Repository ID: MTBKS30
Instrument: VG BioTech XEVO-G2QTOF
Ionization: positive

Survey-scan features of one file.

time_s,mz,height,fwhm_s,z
310,511.190,1.4e2,2,-
310,493.190,5.9e1,5,-
311,586.210,1.1e2,2,-
311,820.253,7.5e1,3,-
311,821.308,3.1e1,3,-
311,819.274,4.2e2,2,-
312,689.256,1.0e2,2,-
313,511.202,6.0e1,3,-
317,761.252,9.3e2,3,1
317,764.265,7.4e1,3,-
318,493.186,3.8e2,4,-
319,159.077,7.9e1,4,-
319,476.197,3.9e1,5,-
319,465.188,1.3e2,4,-
320,591.163,5.3e2,4,1
320,475.194,7.2e1,3,-
321,592.146,9.1e1,6,-
326,565.205,2.1e2,1,-
326,565.220,1.6e2,2,-
333,528.187,2.2e2,6,1
333,527.191,8.6e2,5,-
333,509.186,3.1e2,5,1
334,509.174,2.0e2,5,-
334,481.192,1.4e2,4,-
344,493.188,1.0e2,2,-
344,529.211,7.1e1,1,-
344,512.200,7.2e1,2,-
345,493.175,7.9e1,3,-
347,598.214,7.5e1,4,-
348,597.202,4.2e2,3,-
348,579.194,1.1e2,4,-
351,465.183,2.8e2,4,-
352,611.172,6.5e1,3,-
352,511.193,1.3e2,3,-
353,483.203,1.5e3,5,1
353,493.176,2.4e2,5,-
353,465.208,8.6e1,4,-
354,493.191,2.2e2,6,-
354,484.189,1.2e2,4,-
354,592.150,2.1e1,4,-
354,465.193,1.9e2,6,-
362,510.164,4.1e1,2,-
362,491.170,4.3e2,2,-
363,510.179,5.4e1,2,-
380,509.179,2.5e2,3,-
397,475.179,1.0e2,4,-
398,493.182,3.5e2,5,1
399,493.193,3.9e2,5,-
399,187.080,1.6e2,3,-
462,387.164,9.8e1,3,-
462,495.194,7.1e1,2,-
462,512.191,2.8e2,1,-
463,511.200,1.3e3,5,1
463,476.185,1.0e2,2,-
464,511.196,1.6e3,5,-
464,493.189,6.6e2,5,-
464,171.082,1.1e2,4,-
465,513.216,9.8e1,2,-
465,475.162,9.4e1,3,-
467,493.177,2.7e2,1,-
467,493.198,1.2e2,2,-
652,267.265,7.4e1,2,-
657,69.069,4.1e1,4,-
668,622.277,5.5e2,3,-
671,593.276,2.8e3,3,1
671,534.252,2.3e2,3,-
671,534.267,1.7e2,3,-
671,596.294,6.4e1,2,-
672,533.248,3.4e2,2,-
673,592.269,2.4e2,3,-
673,461.229,9.1e1,3,-
681,149.931,1.5e2,3,-
684,547.269,6.4e2,2,-
684,460.226,1.2e2,2,-
685,607.292,3.8e3,3,1
685,609.310,2.4e2,2,-
685,547.284,2.8e2,3,-
685,548.264,1.7e2,2,-
685,610.295,5.0e1,2,-
701,147.929,2.0e2,12,-
705,106.907,7.3e1,6,-
714,338.342,4.6e2,4,-
720,147.931,2.2e2,4,-
734,149.930,2.4e2,4,-
735,106.902,7.7e1,4,-
738,147.931,1.4e2,5,-
738,149.933,1.1e2,6,-
739,106.907,2.5e1,5,-
743,147.933,1.4e2,4,-
745,106.904,7.0e1,2,-
760,108.904,1.2e2,7,-
780,110.020,1.0e2,8,-
810,97.971,3.7e1,4,-
820,97.966,6.2e1,5,-
821,97.966,6.2e1,5,-
851,97.970,5.0e1,3,-
897,97.971,2.4e1,5,-
